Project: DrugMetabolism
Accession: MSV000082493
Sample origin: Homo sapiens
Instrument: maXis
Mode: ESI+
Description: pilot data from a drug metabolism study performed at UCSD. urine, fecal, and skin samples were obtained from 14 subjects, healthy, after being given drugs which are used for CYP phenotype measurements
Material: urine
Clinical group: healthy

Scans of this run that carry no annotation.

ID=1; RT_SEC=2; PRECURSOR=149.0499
117.0537 [70]
106.0310 [102]
105.0282 [1000]
103.9987 [78]
99.0021 [56]
88.0173 [63]

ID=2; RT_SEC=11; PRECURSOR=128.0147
128.0146 [1000]
123.0083 [69]
119.0255 [21]
118.0291 [22]
115.9930 [34]
111.0035 [30]
110.9181 [23]
110.0028 [358]
106.9557 [23]
104.9986 [155]
104.9613 [31]
102.9637 [94]
101.0172 [64]
100.0201 [35]
86.9858 [113]
86.9505 [109]
85.9557 [34]
84.9543 [197]
82.0058 [33]

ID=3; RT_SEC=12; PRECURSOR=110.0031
110.0046 [995]
105.9969 [104]
104.9970 [518]
101.0165 [169]
100.0184 [581]
98.9826 [101]
97.9848 [51]
96.9823 [374]
93.0374 [40]
87.9845 [61]
86.9866 [1000]
83.0530 [121]
83.0077 [131]
82.0067 [379]

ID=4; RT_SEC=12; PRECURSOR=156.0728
156.0726 [1000]
151.9712 [17]
146.0275 [31]
130.0568 [11]
130.0395 [19]
128.0150 [15]
114.0580 [18]
110.0663 [572]
110.0041 [23]
96.9617 [11]
95.0539 [64]
93.0414 [23]
86.9829 [15]

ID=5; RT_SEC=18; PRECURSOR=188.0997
188.1003 [1000]
170.0098 [20]
169.0563 [51]
169.0343 [17]
144.1068 [112]
144.0590 [20]
143.1112 [21]
142.0830 [21]
131.0480 [14]
130.0481 [108]
127.0794 [28]
126.0807 [21]
102.0836 [18]
99.0482 [15]
96.0447 [20]
85.0593 [45]
84.0748 [216]

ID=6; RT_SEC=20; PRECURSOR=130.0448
130.0452 [1000]
122.0147 [24]
102.0478 [46]
85.0384 [61]
84.0376 [472]

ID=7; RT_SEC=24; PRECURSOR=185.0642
185.0645 [1000]
167.1229 [48]
167.0778 [57]
167.0506 [95]
163.9397 [125]
163.0033 [36]
157.0670 [516]
154.0123 [52]
149.0650 [48]
140.0431 [282]
128.0655 [45]
126.0279 [50]
122.0843 [82]

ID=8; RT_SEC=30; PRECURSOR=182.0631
182.0644 [1000]
179.0124 [55]
177.9735 [43]
167.0416 [78]
167.0222 [36]
166.0184 [46]
165.0491 [31]
160.9305 [31]
160.0315 [65]
159.9637 [138]
155.0519 [31]
141.9539 [150]

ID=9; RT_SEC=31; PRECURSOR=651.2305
549.8963 [40]
536.0327 [45]
508.7922 [45]
504.4897 [40]
498.8533 [43]
492.9878 [55]
486.4273 [60]
470.8594 [48]
457.0290 [43]
454.2335 [48]
448.7702 [48]
420.9686 [55]
418.0524 [43]
391.8155 [71]
368.9539 [58]
343.0292 [45]
339.1041 [101]
338.1678 [98]
338.1151 [156]
337.1043 [1000]
332.9789 [45]
316.1165 [53]
294.9094 [78]
287.0117 [40]
223.1035 [45]

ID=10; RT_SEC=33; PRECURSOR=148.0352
148.0362 [1000]
130.0448 [53]
129.0130 [101]
125.0366 [51]
121.0324 [53]
105.0406 [47]
87.0001 [50]

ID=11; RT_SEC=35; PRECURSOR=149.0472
130.0829 [383]
113.0165 [500]
106.0307 [1000]

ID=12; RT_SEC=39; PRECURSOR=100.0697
100.0706 [1000]
80.9655 [99]

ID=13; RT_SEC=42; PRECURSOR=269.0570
253.0197 [45]
229.0590 [56]
222.0520 [53]
197.1002 [56]
195.9518 [104]
194.0167 [43]
182.0037 [93]
181.0139 [83]
180.0077 [1000]
170.0967 [63]
152.0652 [51]
140.0141 [43]
136.9274 [53]

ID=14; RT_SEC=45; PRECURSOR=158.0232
158.0260 [1000]
153.9406 [48]
146.9682 [67]
144.9697 [44]
143.9770 [52]
140.0621 [107]
135.9412 [94]
134.9684 [44]
133.9801 [61]
128.9460 [125]
124.9944 [98]
106.9855 [105]
100.0710 [48]
98.9797 [44]

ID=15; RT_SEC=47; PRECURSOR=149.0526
149.0546 [1000]
105.0296 [104]
105.0183 [41]

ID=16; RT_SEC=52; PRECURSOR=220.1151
220.1139 [1000]
216.0366 [87]
213.9643 [143]
202.0899 [323]
200.9948 [53]
192.8834 [83]
190.9665 [103]
184.0946 [243]
174.1151 [63]
162.0216 [90]
157.9621 [57]
154.9387 [60]
136.9208 [80]
116.0272 [140]
103.0698 [70]
98.0190 [90]
90.0494 [277]

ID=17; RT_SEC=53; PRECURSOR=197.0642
197.0664 [1000]
190.9536 [118]
174.9716 [49]
169.0701 [204]
138.0612 [39]
124.0441 [79]
118.9168 [83]

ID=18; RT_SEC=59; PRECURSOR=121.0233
121.0229 [1000]
96.9878 [62]

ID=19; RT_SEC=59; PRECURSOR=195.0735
195.0713 [132]
189.0111 [39]
149.9570 [30]
136.9275 [66]
135.0376 [26]
131.9436 [30]
121.0452 [78]
121.0249 [688]
120.0386 [1000]
119.9937 [23]

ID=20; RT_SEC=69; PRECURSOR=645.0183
645.0129 [1000]
607.8110 [254]
568.0701 [437]
559.7142 [267]
542.7803 [324]
540.7930 [479]
535.0802 [282]
522.7821 [310]
488.8946 [662]
485.8452 [254]
473.0623 [267]
468.7690 [239]
466.8431 [225]
432.7934 [225]
394.8421 [225]
320.8445 [225]
284.8645 [324]
240.9153 [493]
212.0796 [394]
149.0536 [239]

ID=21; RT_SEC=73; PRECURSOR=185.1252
185.1230 [1000]
181.9509 [62]
167.1327 [39]
163.9252 [26]
161.0245 [39]
146.9642 [45]
143.1131 [140]
127.0955 [68]
126.0860 [719]
125.1010 [166]

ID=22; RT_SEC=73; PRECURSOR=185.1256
185.1257 [1000]
181.0040 [30]
175.9692 [23]
168.0741 [20]
167.1147 [21]
163.9384 [52]
161.9632 [26]
159.9773 [30]
144.1196 [20]
143.9773 [23]
143.9556 [32]
143.9270 [25]
143.1148 [344]
142.9546 [34]
128.9457 [48]
127.9504 [20]
127.0885 [29]
126.0869 [762]
125.1020 [162]
123.0728 [21]
100.0714 [36]
98.0553 [32]
84.9515 [55]

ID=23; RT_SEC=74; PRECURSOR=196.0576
196.0591 [214]
190.9557 [79]
182.1028 [67]
178.0762 [62]
178.0461 [42]
172.9463 [57]
168.0501 [62]
155.8953 [44]
139.0712 [62]
136.9251 [123]
121.0230 [1000]
118.9137 [74]
89.0516 [116]
86.9845 [57]
85.0255 [76]

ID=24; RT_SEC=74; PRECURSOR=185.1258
185.1274 [1000]
178.9743 [27]
163.0056 [58]
161.9640 [23]
160.9588 [34]
159.9686 [38]
143.9892 [26]
143.1127 [306]
142.9594 [23]
134.9589 [37]
128.9654 [23]
127.0902 [27]
126.0876 [643]
125.1022 [213]
113.9614 [40]
106.9342 [26]
100.0734 [30]
83.0794 [31]

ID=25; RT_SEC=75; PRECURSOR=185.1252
185.1261 [1000]
181.9955 [53]
181.0355 [25]
181.0128 [29]
174.1095 [42]
170.9143 [25]
170.0373 [37]
167.1160 [31]
167.0551 [21]
163.9623 [23]
163.9259 [32]
163.9043 [31]
162.0091 [26]
161.9889 [23]
160.9678 [45]
153.9563 [33]
149.9813 [24]
143.1185 [96]
128.9531 [33]
128.1445 [23]
127.9641 [20]
127.0876 [24]
126.0865 [368]
125.1030 [110]
100.0699 [46]

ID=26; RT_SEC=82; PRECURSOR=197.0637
197.0639 [1000]
182.0420 [24]
179.0798 [16]
179.0520 [20]
172.9553 [29]
156.9642 [16]
140.0420 [117]
136.9280 [84]
136.9075 [18]
133.0675 [24]
118.9017 [24]
105.0252 [14]
84.9524 [21]

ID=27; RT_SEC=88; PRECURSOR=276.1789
215.0295 [788]
214.9985 [596]
213.9250 [1000]
213.2378 [404]
209.1045 [617]
199.9570 [532]
179.0990 [490]
103.0288 [340]
85.0213 [511]

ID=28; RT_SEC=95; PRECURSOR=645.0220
645.0204 [1000]
628.6952 [317]
622.0349 [367]
606.7938 [334]
523.9183 [400]
516.4144 [350]
486.4616 [300]
480.8070 [467]
439.0781 [483]
428.9652 [467]
424.8881 [650]
396.8524 [400]
389.9551 [350]
352.8018 [334]
348.0829 [434]

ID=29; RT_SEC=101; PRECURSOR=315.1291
283.8842 [27]
259.1642 [32]
256.9211 [35]
243.0265 [56]
230.9047 [37]
227.0207 [35]
214.9713 [26]
154.9191 [34]
150.0577 [101]
149.0557 [1000]
105.0325 [110]

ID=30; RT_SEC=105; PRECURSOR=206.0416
206.0446 [1000]
195.9759 [68]
189.0633 [102]
188.0277 [78]
181.0145 [340]
178.0449 [180]
162.9951 [78]
160.0199 [65]
127.0341 [68]
105.0278 [82]

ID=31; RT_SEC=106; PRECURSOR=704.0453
646.0080 [32]
645.0364 [165]
645.0073 [221]
644.0075 [1000]
632.1594 [32]
615.9906 [30]
611.9438 [51]
609.4058 [37]
602.0236 [28]
582.8607 [42]
581.7888 [54]
580.8573 [46]
580.7075 [30]
546.9501 [32]
536.8997 [30]
524.9338 [32]
518.9810 [60]
466.9443 [28]
84.0742 [44]

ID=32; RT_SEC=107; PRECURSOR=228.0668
228.0664 [1000]
224.9171 [48]
211.9172 [46]
198.9572 [35]
198.0784 [120]
197.0084 [50]
186.9524 [58]
185.0821 [52]
182.0750 [39]
181.9463 [48]
164.9390 [41]
163.9364 [89]
150.0504 [37]
141.0201 [52]
139.0564 [58]
116.0644 [54]
108.0417 [41]

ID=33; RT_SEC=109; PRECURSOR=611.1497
611.1468 [1000]
592.1104 [94]
553.7477 [110]
533.7970 [68]
526.9092 [58]
514.8465 [58]
506.9652 [87]
492.9992 [74]
491.1293 [194]
490.1273 [275]
459.1600 [120]
448.8544 [61]
444.1460 [233]
411.9870 [58]
398.8393 [55]
364.9413 [61]
340.9875 [84]
338.0895 [61]
316.0990 [74]
314.1001 [113]
284.1260 [123]
283.1353 [385]
269.1125 [71]
268.1071 [152]
252.1045 [78]
215.0148 [74]
197.0522 [68]
83.0113 [94]

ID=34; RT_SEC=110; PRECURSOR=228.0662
228.0671 [1000]
224.8917 [41]
216.9718 [31]
209.0839 [57]
207.0508 [55]
205.9376 [85]
204.9660 [39]
198.0782 [173]
193.9136 [41]
191.0621 [142]
187.9581 [41]
181.0742 [148]
167.0663 [43]
163.0012 [51]
150.0493 [89]
149.0508 [37]
147.0452 [47]
123.0393 [33]

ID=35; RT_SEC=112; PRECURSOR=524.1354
524.1318 [219]
506.1140 [32]
486.7892 [43]
469.0357 [26]
460.9804 [37]
452.9736 [37]
446.4082 [23]
422.9215 [32]
399.9792 [30]
387.8402 [26]
378.3606 [36]
364.9545 [32]
336.9183 [36]
336.8093 [56]
311.0896 [66]
222.0693 [36]
216.0441 [47]
215.0535 [34]
214.0504 [1000]
185.1046 [48]
184.0922 [163]
181.0201 [29]
178.0107 [30]
167.0874 [155]
165.0043 [60]
152.0673 [82]
143.0428 [30]
136.0704 [25]

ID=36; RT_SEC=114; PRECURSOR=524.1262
492.0285 [45]
442.8004 [45]
440.8832 [48]
417.9824 [70]
392.4460 [70]
364.9493 [53]
358.8479 [43]
354.8824 [67]
342.8582 [70]
331.0865 [59]
311.0853 [64]
302.9184 [48]
216.0471 [136]
215.0523 [83]
214.0509 [1000]
196.0406 [134]
184.0914 [115]
167.0908 [275]
165.0055 [59]
152.0545 [56]
136.0703 [152]
121.0759 [59]
83.0074 [48]

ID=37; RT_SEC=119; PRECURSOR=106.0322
106.0316 [1000]
95.0429 [114]
81.0254 [167]
79.0472 [119]
77.0320 [124]

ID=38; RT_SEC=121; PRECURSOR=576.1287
547.9006 [45]
463.0365 [53]
417.0933 [92]
416.0844 [201]
415.0805 [1000]
398.0711 [182]
397.0715 [572]
393.2920 [40]
376.0734 [43]
371.0893 [75]
363.0474 [51]
358.0585 [78]
345.1292 [48]
341.1434 [33]
340.0480 [62]
328.0997 [46]
327.0930 [54]
318.0164 [38]
254.0598 [53]
254.0285 [283]
236.0213 [121]
228.0525 [84]
219.0111 [33]
192.0086 [45]
180.0622 [204]
174.0227 [33]
107.0342 [57]
105.0377 [43]

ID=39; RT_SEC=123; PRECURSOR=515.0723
515.0687 [181]
466.9835 [34]
438.1173 [43]
437.1158 [156]
436.1157 [166]
435.1155 [1000]
435.0594 [49]
431.0912 [38]
416.6599 [44]
394.0566 [181]
358.0944 [32]
356.9709 [39]
348.0895 [40]
348.0577 [95]
337.2231 [47]
337.1046 [92]
314.0963 [191]
284.1365 [62]
283.1657 [38]
283.1301 [344]
282.1239 [311]
270.1119 [33]
268.1082 [135]
254.1052 [32]
227.9914 [48]
222.0935 [33]
149.0787 [90]
135.0492 [39]

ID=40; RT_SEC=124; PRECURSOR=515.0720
515.0734 [112]
513.4751 [41]
466.8893 [38]
454.8064 [47]
447.1649 [37]
437.1088 [76]
436.1198 [314]
435.1138 [1000]
421.9381 [68]
394.0549 [138]
365.1000 [43]
363.0893 [43]
362.0870 [69]
355.0160 [38]
348.0685 [72]
338.1062 [41]
314.0984 [134]
298.6778 [38]
292.8228 [51]
284.1282 [82]
283.1331 [408]
282.1255 [161]
281.8992 [40]
268.1032 [44]
254.1280 [51]
238.0896 [41]
199.0873 [41]
136.0712 [60]

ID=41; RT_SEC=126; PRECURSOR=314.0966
312.0925 [40]
297.2292 [22]
287.0476 [31]
275.0488 [26]
256.2655 [33]
256.1014 [25]
255.9836 [33]
255.0543 [22]
241.0701 [29]
210.9323 [25]
193.0458 [33]
176.0825 [28]
150.0589 [29]
149.0563 [1000]
137.0559 [53]
105.0257 [32]
100.0435 [39]
85.0239 [40]

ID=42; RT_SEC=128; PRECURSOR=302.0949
285.0273 [272]
280.9987 [247]
271.1206 [333]
269.1134 [703]
268.1021 [370]
258.1332 [321]
241.9606 [234]
234.0759 [296]
227.9504 [234]
225.1062 [296]
203.0228 [247]
197.9972 [210]
169.0537 [210]
168.0477 [728]
166.0369 [222]
137.0793 [370]
135.0510 [1000]

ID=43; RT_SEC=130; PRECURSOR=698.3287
437.2196 [11]
436.2248 [50]
435.2200 [282]
434.2171 [1000]
259.1864 [16]
258.1837 [107]

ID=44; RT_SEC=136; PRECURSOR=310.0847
310.0849 [177]
304.0179 [12]
286.0041 [21]
285.9511 [10]
280.9957 [61]
262.9857 [28]
244.9792 [18]
199.0269 [15]
183.0351 [36]
182.0411 [102]
181.0404 [1000]
131.0484 [14]
130.0447 [250]
88.0321 [37]
84.0379 [34]

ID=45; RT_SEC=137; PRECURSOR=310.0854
310.0858 [226]
306.0128 [20]
304.0196 [13]
300.9213 [16]
291.1838 [26]
280.9915 [34]
262.9866 [33]
248.0690 [16]
244.9719 [15]
230.9095 [20]
230.0295 [13]
226.9656 [15]
209.1222 [16]
187.0564 [20]
185.0812 [21]
183.0450 [14]
182.0416 [116]
181.0396 [1000]
180.9882 [18]
169.0062 [16]
166.0115 [30]
148.0598 [13]
131.0466 [17]
130.0449 [146]
102.0482 [14]

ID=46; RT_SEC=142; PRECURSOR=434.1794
434.1815 [1000]
428.2973 [11]
386.0531 [13]
359.1578 [11]
359.0596 [18]
355.0823 [11]
312.1411 [12]
310.0462 [24]
301.1124 [18]
295.0421 [18]
283.1285 [24]
275.0457 [14]
259.1463 [32]
258.1468 [106]
241.0388 [12]
240.1311 [14]
227.0070 [20]
217.1035 [18]
211.0186 [22]
200.1139 [21]
199.1089 [297]
179.0520 [12]
175.1159 [12]
157.0613 [13]
155.0300 [12]
149.0597 [33]
146.0655 [19]
137.0152 [18]

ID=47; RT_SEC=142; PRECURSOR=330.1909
330.1910 [242]
328.1068 [77]
300.1647 [138]
299.1574 [102]
298.1469 [179]
288.9877 [127]
286.0885 [54]
283.9095 [63]
283.1247 [75]
271.1365 [122]
253.2069 [59]
249.0337 [66]
216.9983 [57]
199.0656 [113]
198.0577 [1000]
180.0430 [161]
168.0928 [170]
155.1073 [57]
154.0825 [235]
152.0971 [57]
152.0634 [68]
151.0962 [826]
149.0573 [629]
149.0284 [70]
137.0779 [63]
136.0711 [134]
123.0782 [68]
105.0668 [54]

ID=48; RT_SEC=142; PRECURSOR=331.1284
331.1304 [1000]
324.9868 [74]
316.1004 [56]
315.1003 [64]
314.1263 [79]
314.0915 [247]
300.0764 [69]
298.1556 [61]
286.1399 [48]
272.1457 [40]
271.0778 [41]
241.0869 [41]
237.9150 [46]
199.0513 [49]
198.0561 [881]
189.0771 [44]
182.0599 [61]
180.0340 [130]
179.0320 [61]
168.0985 [219]
151.0953 [549]
149.0543 [802]
148.0618 [46]
139.1756 [44]
135.0489 [40]
122.0911 [40]
120.0707 [69]
108.0670 [59]

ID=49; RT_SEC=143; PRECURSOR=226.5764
212.1082 [49]
211.1102 [46]
199.0828 [190]
183.1911 [46]
183.0524 [70]
182.0429 [427]
181.0337 [160]
168.0985 [119]
167.0647 [107]
166.0656 [1000]
165.0943 [58]
164.0870 [51]
155.0321 [58]
153.9919 [116]
152.9876 [172]
152.0823 [46]
151.0745 [70]
150.0868 [321]
149.0658 [57]
123.0283 [101]
122.0224 [220]
121.9978 [42]
121.0086 [49]
120.0765 [254]
120.0068 [248]
104.9945 [79]
88.0322 [45]
76.0146 [59]

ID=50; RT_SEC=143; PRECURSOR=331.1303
331.1255 [335]
317.9040 [47]
314.0931 [1000]
298.1418 [39]
280.1049 [59]
268.1318 [45]
261.0403 [45]
259.1103 [43]
252.0824 [63]
233.1169 [51]
230.1428 [91]
228.9776 [45]
223.1152 [65]
199.0578 [77]
198.0766 [49]
198.0538 [94]
186.0505 [49]
181.0462 [41]
180.0366 [118]
179.0285 [47]
175.9754 [53]
166.0320 [43]
165.0228 [49]
154.0722 [43]
151.0953 [189]
149.0565 [618]
136.9135 [37]
135.0521 [41]

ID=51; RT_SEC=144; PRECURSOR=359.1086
359.1091 [90]
357.1361 [176]
327.1158 [127]
312.1443 [65]
299.0437 [65]
281.1711 [69]
280.1649 [714]
271.0908 [82]
252.1129 [114]
230.0642 [102]
229.9092 [90]
221.0309 [98]
217.0277 [73]
202.0440 [102]
197.0746 [102]
196.0795 [122]
185.1304 [106]
184.0634 [114]
184.0347 [65]
182.0772 [1000]
167.1003 [204]
164.9140 [94]
164.0673 [118]
163.0736 [208]
155.0438 [106]
154.0795 [82]
135.0735 [78]
105.0232 [86]
